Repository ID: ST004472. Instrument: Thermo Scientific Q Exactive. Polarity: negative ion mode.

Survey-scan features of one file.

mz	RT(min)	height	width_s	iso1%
645.517	14.99	7.8e5	16	-
986.009	14.99	7.7e5	22	-
944.005	14.99	7.6e5	19	-
780.502	14.99	7.3e5	7	-
550.617	14.99	5.3e5	18	-
387.026	15.01	2.1e8	28	-
469.028	15.01	1.2e8	26	13
798.044	15.01	3.2e6	19	-
553.036	15.01	2.5e6	24	-
127.001	15.01	2.5e6	4	-
591.024	15.01	1.8e6	31	18
616.496	15.01	7.6e5	28	-
903.506	15.01	6.6e5	10	173
769.022	15.01	5.1e5	20	-
604.515	15.01	4.7e5	14	-
455.013	15.02	5.2e5	28	-
550.623	15.02	4.6e5	19	-
141.070	15.03	1.1e7	12	-
140.963	15.03	1.1e7	3	5
961.547	15.03	6.1e5	13	-
551.440	15.03	4.9e5	11	-
604.013	15.04	1.1e6	22	24
881.048	15.04	6.1e5	19	-
973.527	15.04	6.0e5	10	-
768.522	15.05	1.4e6	16	-
932.024	15.05	1.2e6	18	59
973.026	15.05	1.1e6	16	-
390.033	15.05	4.7e5	26	-
809.021	15.06	2.3e6	18	-
891.023	15.06	1.5e6	16	69
308.030	15.06	4.5e5	24	-
223.125	15.07	2.0e6	11	-
387.266	15.07	1.6e6	11	-
838.544	15.08	1.1e6	13	17
799.046	15.08	8.2e5	19	27
646.018	15.08	4.8e5	4	-
141.070	15.09	1.3e7	6	-
985.006	15.09	2.7e6	24	-
768.020	15.09	2.6e6	18	-
127.001	15.09	2.4e6	11	-
797.542	15.09	8.1e5	13	-
633.035	15.10	4.9e7	23	16
715.038	15.10	3.3e7	19	18
388.029	15.10	2.2e7	28	18
797.041	15.10	1.5e7	18	-
140.964	15.10	9.9e6	4	5
879.043	15.10	8.7e6	17	23
961.045	15.10	3.9e6	18	27
686.017	15.10	3.1e6	21	-
850.022	15.10	2.1e6	18	53
756.039	15.10	2.0e6	13	18
222.912	15.10	1.7e6	13	-
386.780	15.10	1.4e6	11	-
920.044	15.10	1.2e6	14	66
809.522	15.10	1.2e6	17	-
469.350	15.10	8.6e5	13	-
551.031	15.11	7.6e7	24	16
838.042	15.11	2.3e6	12	22
686.519	15.11	1.2e6	19	13
879.544	15.11	8.8e5	16	-
469.355	15.11	8.4e5	21	-
756.541	15.11	7.9e5	16	-
821.502	15.11	6.0e5	18	16
551.446	15.11	4.9e5	22	-
744.012	15.11	4.3e5	5	-
305.192	15.12	2.4e6	13	8
645.015	15.12	2.1e6	19	-
674.037	15.12	8.4e5	15	-
468.701	15.12	7.9e5	8	-
140.963	15.13	1.1e7	4	-
304.852	15.13	2.2e6	8	33
222.915	15.13	1.1e6	10	13
386.787	15.13	9.1e5	10	-
141.029	15.15	1.0e6	4	-
140.998	15.16	6.9e5	8	-
141.000	15.16	4.7e5	7	-
594.989	15.16	4.7e5	8	-
143.991	15.18	1.8e6	4	-
141.070	15.19	9.7e6	7	-
586.973	15.19	5.7e5	3	42
762.960	15.19	5.0e5	8	27
532.982	15.20	6.8e5	8	-
680.957	15.20	5.6e5	7	-
127.001	15.22	1.7e6	8	-
94.980	15.22	5.3e5	4	-
390.000	15.23	4.6e5	7	-
450.979	15.24	7.6e5	8	-
116.972	15.24	4.7e5	5	-
119.017	15.25	8.4e6	7	3
179.038	15.25	7.1e6	7	6
143.991	15.25	3.3e6	7	-
120.016	15.25	4.6e5	6	-
221.030	15.26	4.8e5	5	-
246.981	15.27	3.6e6	15	-
328.984	15.27	3.0e6	12	8
368.976	15.27	8.0e5	11	11
154.062	15.28	1.7e6	9	-
114.936	15.28	9.0e5	3	-
286.973	15.28	6.3e5	17	-
105.989	15.29	4.5e5	4	-
172.957	15.32	5.0e5	10	-
204.970	15.33	8.1e5	20	-
146.965	15.34	8.1e6	6	-
126.905	15.38	4.6e6	24	-
176.983	15.39	5.1e5	29	-
116.928	15.40	2.1e6	14	-
158.939	15.40	5.9e5	7	-
156.990	15.41	9.9e5	58	-
125.900	15.46	6.1e5	57	-
114.936	15.50	1.9e6	37	-
123.902	15.51	1.4e6	76	-
116.934	15.53	8.9e5	143	3
140.963	15.54	1.7e6	13	-
141.071	15.55	1.2e6	4	5
140.964	15.59	1.0e6	3	-
105.989	15.69	1.3e6	59	-
140.964	15.87	6.5e5	4	-
141.071	15.89	5.5e5	4	-
140.963	15.91	6.4e5	7	-
141.070	15.92	5.0e5	4	-
114.936	15.94	1.7e6	31	-
141.070	16.00	4.7e5	5	-
194.905	16.17	8.5e5	28	-
134.894	16.19	4.3e5	47	-
154.062	16.33	1.0e6	144	-
114.936	16.48	1.4e6	20	-
114.936	16.79	1.3e6	14	-
114.936	17.01	1.1e6	4	-
114.936	17.07	1.1e6	14	-
114.936	17.38	1.1e6	18	-
186.124	17.38	6.1e5	27	9
173.104	17.39	7.0e6	36	7
131.082	17.39	1.8e6	36	-
145.098	17.51	1.2e7	34	0
146.101	17.52	8.4e5	32	-
114.936	17.63	1.1e6	4	-
114.936	17.75	9.9e5	6	-
278.000	17.95	6.6e5	123	-
313.931	18.26	5.0e5	55	-
